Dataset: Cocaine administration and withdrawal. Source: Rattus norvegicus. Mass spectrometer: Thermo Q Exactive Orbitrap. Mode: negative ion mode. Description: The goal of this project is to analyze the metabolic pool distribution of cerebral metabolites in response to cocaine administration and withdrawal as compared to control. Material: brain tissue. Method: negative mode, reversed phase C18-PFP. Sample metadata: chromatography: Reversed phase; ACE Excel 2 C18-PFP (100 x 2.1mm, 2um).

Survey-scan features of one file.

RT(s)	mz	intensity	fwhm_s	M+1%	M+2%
314	898.1	1.3e4	2	-	-
314	472.3	9.1e3	5	-	-
314	913.7	8.3e3	4	-	-
314	843.7	7.7e3	3	-	-
314	713.3	7.5e3	3	-	-
314	751.4	7.5e3	6	-	-
314	748.6	7.4e3	5	-	-
314	758.1	7.3e3	5	-	-
314	580.1	5.8e3	2	-	-
314	165.1	5.8e3	17	-	-
314	667.3	5.6e3	4	-	-
314	442.5	2.9e4	2	-	-
314	486.6	2.6e4	3	-	-
314	896.7	2.2e4	3	-	-
314	294.2	2.1e4	2	-	-
314	883.8	1.9e4	4	-	-
314	521.4	1.7e4	3	47	-
314	243.1	1.6e4	5	-	-
314	516.3	1.6e4	2	-	-
314	435.3	1.5e4	2	-	-
314	450.1	1.4e4	2	-	-
314	959.0	1.4e4	5	-	-
314	763.5	1.3e4	3	-	-
314	869.3	1.3e4	6	-	-
314	951.8	1.3e4	1	-	-
314	992.7	1.2e4	3	-	-
314	981.9	1.1e4	5	-	-
314	945.9	1.1e4	4	-	-
314	329.2	1.1e4	6	-	-
314	563.1	1.1e4	3	-	-
314	523.4	1.0e4	6	-	-
314	368.3	1.0e4	3	-	-
314	607.3	1.0e4	3	-	-
314	657.6	1.0e4	3	-	-
314	402.4	9.6e3	4	-	-
314	907.5	8.8e3	4	-	-
314	480.4	7.6e3	6	-	-
314	585.3	7.4e3	5	-	-
314	405.3	7.2e3	9	-	-
314	845.6	7.1e3	2	-	-
314	691.5	7.1e3	4	-	-
314	549.6	6.9e3	2	-	-
314	582.3	6.6e3	5	-	-
314	586.6	5.8e3	3	-	-
314	699.5	5.5e3	3	-	-
315	569.1	3.3e4	2	-	-
315	365.1	2.9e4	2	-	-
315	665.0	2.3e4	3	-	-
315	497.5	2.2e4	3	-	-
315	270.4	2.1e4	2	-	-
315	391.3	2.0e4	3	-	-
315	659.7	2.0e4	3	-	-
315	917.0	1.8e4	2	-	-
315	325.9	1.8e4	2	-	-
315	443.2	1.6e4	2	-	-
315	440.5	1.4e4	2	-	-
315	909.4	1.2e4	5	-	-
315	404.2	1.1e4	3	-	-
315	697.1	1.0e4	3	-	-
315	689.5	9.2e3	5	-	-
315	431.2	9.0e3	3	43	-
315	316.4	8.8e3	3	-	-
315	919.7	8.7e3	2	-	-
315	515.1	8.2e3	3	-	-
315	465.6	8.0e3	6	-	-
315	975.4	7.7e3	4	-	-
315	622.2	7.5e3	3	-	-
315	342.2	7.1e3	5	-	-
315	336.6	6.2e3	4	-	-
315	600.4	5.3e3	4	-	-
315	939.7	2.2e4	3	-	-
315	317.3	2.2e4	2	-	-
315	487.2	1.6e4	3	-	-
315	630.9	1.5e4	2	-	-
315	678.3	1.3e4	2	-	-
315	334.4	1.3e4	12	-	-
315	837.2	1.2e4	3	-	-
315	362.0	1.1e4	3	-	-
315	552.4	9.7e3	3	-	-
315	960.7	9.5e3	2	-	-
315	851.2	8.6e3	3	-	-
315	638.3	8.1e3	4	-	-
315	878.7	8.0e3	6	-	-
315	792.2	7.7e3	2	-	-
315	687.3	7.6e3	5	-	-
315	507.2	7.6e3	2	-	-
315	437.3	7.5e3	3	-	-
315	612.6	6.4e3	4	-	-
315	369.3	5.7e3	5	-	-
315	855.9	5.3e3	6	-	-
316	282.3	3.6e4	6	-	-
316	293.3	2.8e4	2	-	-
316	446.6	2.7e4	2	-	-
316	439.3	2.5e4	1	-	-
316	427.4	1.4e4	3	-	-
316	564.5	1.4e4	4	-	-
316	341.3	1.4e4	4	-	-
316	955.9	1.3e4	5	-	-
316	568.4	1.2e4	3	-	-
316	826.8	1.2e4	2	-	-
316	718.4	9.5e3	3	-	-
316	982.6	9.1e3	3	-	-
316	915.7	9.0e3	6	-	-
316	525.2	8.0e3	4	-	-
316	469.1	7.4e3	3	-	-
316	492.3	7.1e3	4	-	-
316	503.4	6.3e3	2	-	-
316	220.5	6.2e3	7	-	-
316	485.5	6.2e3	4	-	-
316	85.0	6.1e3	5	-	-
316	860.2	3.6e4	5	-	-
316	567.4	2.1e4	2	-	-
316	956.4	2.0e4	7	92	-
316	901.4	1.6e4	3	-	-
316	941.6	1.1e4	2	-	-
316	806.9	1.0e4	3	-	-
316	190.4	7.1e3	6	-	-
316	744.5	7.1e3	2	-	-
316	359.2	3.1e4	2	35	-
316	372.6	2.4e4	4	-	-
316	936.1	1.2e4	5	57	-
316	500.7	1.2e4	2	-	-
316	373.7	1.0e4	4	-	-
316	560.6	9.5e3	8	-	-
316	307.3	9.4e3	2	-	-
316	879.3	9.2e3	2	-	-
316	851.7	8.4e3	4	-	-
316	944.7	8.1e3	3	-	-
316	606.6	7.9e3	3	-	-
316	242.4	6.7e3	5	-	-
316	611.1	6.3e3	2	-	-
316	986.5	5.9e3	4	-	-
317	834.2	2.6e4	7	-	-
317	645.6	2.3e4	5	-	-
317	383.1	2.2e4	2	-	-
317	373.3	2.2e4	6	-	-
317	850.3	2.1e4	2	-	-
317	478.6	2.1e4	4	-	-
317	903.3	2.0e4	4	-	-
317	632.5	1.6e4	5	-	-
317	728.6	1.5e4	2	-	-
317	351.2	1.1e4	3	-	-
317	379.2	8.4e3	1	-	-
317	320.3	7.2e3	2	-	-
317	844.4	7.0e3	4	-	-
317	640.3	6.5e3	3	-	-
317	666.3	6.2e3	5	-	-
317	542.2	3.7e4	2	-	-
317	951.4	3.1e4	4	-	-
317	958.1	3.0e4	7	54	-
317	890.3	2.8e4	4	-	-
317	543.3	2.6e4	2	-	-
317	834.6	2.4e4	3	-	-
317	929.5	2.3e4	2	65	-
317	284.4	1.9e4	3	-	-
317	729.9	1.8e4	2	-	-
317	897.3	1.4e4	4	-	-
317	759.6	1.3e4	2	-	-
317	811.7	1.1e4	5	-	-
317	662.6	1.0e4	2	-	-
317	456.3	9.7e3	2	-	-
317	844.8	9.3e3	5	-	-
317	473.4	9.0e3	4	-	-
317	905.3	8.8e3	5	-	-
317	597.5	8.1e3	6	-	-
317	474.6	7.2e3	2	-	-
317	992.4	6.1e3	2	-	-
317	857.4	3.1e4	4	82	-
317	502.7	1.9e4	1	-	-
317	809.8	1.8e4	10	-	-
317	722.8	1.8e4	2	-	-
317	285.2	1.6e4	2	-	-
317	908.4	1.2e4	2	-	-
317	829.7	1.1e4	3	-	-
317	449.4	1.1e4	2	-	-
317	855.4	1.0e4	5	-	-
317	993.2	9.7e3	2	75	-
317	714.4	9.6e3	5	-	-
317	408.6	8.9e3	3	-	-
317	907.1	8.8e3	3	-	-
317	589.5	7.0e3	3	42	-
317	335.3	6.4e3	9	-	-
317	161.0	6.1e3	24	-	-
317	352.0	6.1e3	2	-	-
317	923.2	6.1e3	2	-	-
317	582.8	5.4e3	4	-	-
318	353.2	3.8e4	1	-	-
318	421.3	2.8e4	2	-	-
318	639.0	2.7e4	3	-	-
318	615.2	2.1e4	2	-	-
318	928.2	1.9e4	5	-	-
318	952.0	1.8e4	2	-	-
318	885.5	1.7e4	4	-	-
318	422.4	1.5e4	1	-	-
318	959.9	1.3e4	5	-	-
318	832.6	1.3e4	6	-	-
318	698.8	1.1e4	3	-	-
318	113.0	1.0e4	11	-	-
318	972.6	1.0e4	2	-	-
318	974.0	8.0e3	5	-	-
318	451.3	6.7e3	3	-	-
318	584.7	6.1e3	3	-	-
318	391.5	5.8e3	4	-	-
318	111.0	5.7e3	3	-	-
318	470.3	2.4e4	2	-	-
318	956.8	1.9e4	4	-	-
318	394.3	1.7e4	4	-	-
318	420.5	1.1e4	1	-	-
318	712.8	7.2e3	3	-	-
318	686.6	6.5e3	5	-	-
319	868.8	2.5e4	4	-	-
319	257.3	1.9e4	4	-	-
319	818.4	1.5e4	2	-	-
319	337.3	1.3e4	3	-	-
319	183.1	1.3e4	3	-	-
319	926.3	1.1e4	3	-	-
319	850.7	1.0e4	2	-	-
319	267.3	9.3e3	2	-	-
319	891.1	3.7e4	3	-	-
319	726.7	3.6e4	6	72	-
319	398.7	3.2e4	2	-	-
319	497.6	3.1e4	5	-	-
319	902.9	3.1e4	4	-	-
319	941.3	2.8e4	2	-	-
319	581.5	2.4e4	2	-	-
319	397.2	2.3e4	1	-	-
319	491.5	2.2e4	2	-	-
319	720.4	2.1e4	3	-	-
319	517.4	1.9e4	3	-	-
319	143.2	1.7e4	3	-	-
319	871.1	1.5e4	1	-	-
319	384.3	8.5e3	7	-	-
319	661.3	3.5e4	2	-	-
319	899.5	3.3e4	2	-	-
319	608.6	2.8e4	2	-	-
319	674.8	2.7e4	4	-	-
319	782.7	2.4e4	3	-	-
319	693.3	2.1e4	5	-	-
319	540.1	1.8e4	2	-	-
319	940.1	1.7e4	5	-	-
319	475.3	1.4e4	5	-	-
319	187.2	1.1e4	2	-	-
320	481.0	3.4e4	3	-	-
320	287.7	3.2e4	2	-	-
320	553.0	3.0e4	3	-	-
320	945.2	2.8e4	3	-	-
320	810.7	2.7e4	6	-	-
320	415.1	2.7e4	3	-	-
320	129.1	1.3e4	7	-	-
320	636.5	3.4e4	4	-	-
320	493.2	3.1e4	2	-	-
320	365.9	3.0e4	2	-	-
320	476.8	2.8e4	3	-	-
320	642.6	1.3e4	5	-	-
321	717.6	3.6e4	3	-	-
321	746.8	3.6e4	2	-	-
321	850.1	3.5e4	2	-	-
321	373.4	3.5e4	2	-	-
321	656.2	3.4e4	4	-	-
321	519.5	3.2e4	3	-	-
321	314.3	2.5e4	3	-	-
321	927.0	2.4e4	4	-	-
321	307.2	2.2e4	4	-	-
321	884.6	2.2e4	6	-	-
321	924.0	1.6e4	5	-	-
321	417.4	1.5e4	4	-	-
321	151.0	1.5e4	3	-	-
321	99.0	1.3e4	4	-	-
321	599.1	3.6e4	3	-	-
321	668.6	2.9e4	2	-	-
321	613.4	2.8e4	3	-	-
321	396.9	2.5e4	2	-	-
321	685.4	2.3e4	5	-	-
321	366.9	2.1e4	5	-	-
321	835.1	2.0e4	3	-	-
321	381.5	2.0e4	4	-	-
321	220.4	1.9e4	4	-	-
321	431.5	1.8e4	2	-	-
321	561.6	1.7e4	3	-	-
321	427.2	1.6e4	4	-	-
321	698.1	1.6e4	4	-	-
321	967.4	1.4e4	6	-	-
321	159.1	1.1e4	3	-	-
321	927.5	1.1e4	7	-	-
321	973.5	9.0e3	4	-	-
321	921.2	3.3e4	4	-	-
321	199.2	1.3e4	3	-	-
321	975.5	1.2e4	3	-	-
321	930.9	1.2e4	2	-	-
322	956.8	2.5e4	4	-	-
322	271.3	2.4e4	2	-	-
322	831.8	2.3e4	4	-	-
322	851.4	1.8e4	5	51	-
322	465.3	1.3e4	3	-	-
322	910.4	2.6e4	4	-	-
322	91.0	2.5e4	3	-	-
322	433.5	2.4e4	2	-	-
322	653.3	1.6e4	3	-	-
322	372.5	1.5e4	2	-	-
322	664.9	1.2e4	1	-	-
322	473.4	3.1e4	2	-	-
322	649.8	2.9e4	3	-	-
322	378.2	2.2e4	2	-	-
322	385.4	2.1e4	2	-	-
322	357.1	2.0e4	2	-	-
322	789.6	1.8e4	5	-	-
322	468.5	1.8e4	4	-	-
322	361.3	1.7e4	3	-	-
322	700.4	1.5e4	3	-	-
322	500.4	1.0e4	3	-	-
323	821.5	3.3e4	2	-	-
323	675.6	3.2e4	3	-	-
323	517.7	3.1e4	4	-	-
323	503.2	3.1e4	3	-	-
323	941.4	2.0e4	2	-	-
323	401.1	1.8e4	3	-	-
323	694.6	1.7e4	3	-	-
323	706.6	1.6e4	3	-	-
323	719.7	1.5e4	2	-	-
323	958.4	1.0e4	2	-	-
323	662.6	3.7e4	6	-	-
323	391.4	3.6e4	2	-	-
323	811.6	3.4e4	2	-	-
323	479.4	2.9e4	2	-	-
323	641.7	2.7e4	5	-	-
323	749.8	2.2e4	1	-	-
323	472.1	2.2e4	3	-	-
323	389.2	2.1e4	3	-	-
323	439.3	2.0e4	2	-	-
323	836.3	1.8e4	5	-	-
323	145.0	1.6e4	3	-	-
323	773.9	1.6e4	2	-	-
323	696.2	1.6e4	2	-	-
323	441.3	1.4e4	2	-	-
323	173.1	1.2e4	7	-	-
323	205.3	1.0e4	2	-	-
324	377.0	3.5e4	2	-	-
324	447.5	3.1e4	3	-	-
324	612.9	2.8e4	3	-	-
324	688.5	2.3e4	2	-	-
324	497.1	2.3e4	6	-	-
324	965.4	2.1e4	4	-	-
324	892.4	2.0e4	3	-	-
324	748.9	1.9e4	2	-	-
324	369.3	1.8e4	5	-	-
324	950.2	1.8e4	3	-	-
324	363.2	1.8e4	3	-	-
324	988.5	1.5e4	3	-	-
324	87.0	1.2e4	5	-	-
324	84.9	1.1e4	4	-	-
324	461.4	7.3e3	5	-	-
324	669.4	6.5e3	6	-	-
324	297.4	3.1e4	2	-	-
324	599.3	2.8e4	1	-	-
324	972.5	2.7e4	1	-	-
324	572.4	2.1e4	3	-	-
324	677.3	1.6e4	3	-	-
324	423.3	1.4e4	4	-	-
324	644.5	1.4e4	2	-	-
324	916.2	1.3e4	4	74	-
324	109.0	8.4e3	3	-	-
324	571.6	3.4e4	1	-	-
324	992.7	2.3e4	2	-	-
324	925.1	1.7e4	5	-	-
324	128.9	1.2e4	2	-	-
325	413.1	3.7e4	1	-	-
325	926.4	2.7e4	4	-	-
325	222.3	2.7e4	1	-	-
325	382.3	2.0e4	1	-	-
325	341.3	3.7e4	2	38	-
325	835.4	2.6e4	2	-	-
325	525.2	1.9e4	2	-	-
325	728.7	1.7e4	5	-	-
325	750.3	1.2e4	5	-	-
325	335.4	1.0e4	2	-	-
325	666.0	8.7e3	1	-	-
325	717.6	3.8e4	4	29	-
325	497.4	2.7e4	2	-	-
325	121.1	1.7e4	2	-	-
325	417.5	1.7e4	3	-	-
325	719.4	1.5e4	3	-	-
325	185.0	1.4e4	3	-	-
326	366.6	3.7e4	2	-	-
326	969.8	3.6e4	3	-	-
326	885.5	3.5e4	2	-	-
326	703.2	2.9e4	2	-	-
326	583.4	2.9e4	3	-	-
326	859.2	2.8e4	2	-	-
326	229.1	2.6e4	3	-	-
326	577.6	1.0e4	3	-	-
326	395.4	1.0e4	5	-	-
326	506.5	1.0e4	3	-	-
326	409.4	3.8e4	3	-	-
326	906.7	3.1e4	2	-	-
326	535.4	3.0e4	4	-	-
326	114.9	2.3e4	2	-	-
326	959.2	1.8e4	3	-	-
326	730.3	1.7e4	3	-	-
326	93.1	1.6e4	3	-	-
326	905.3	1.5e4	2	-	-
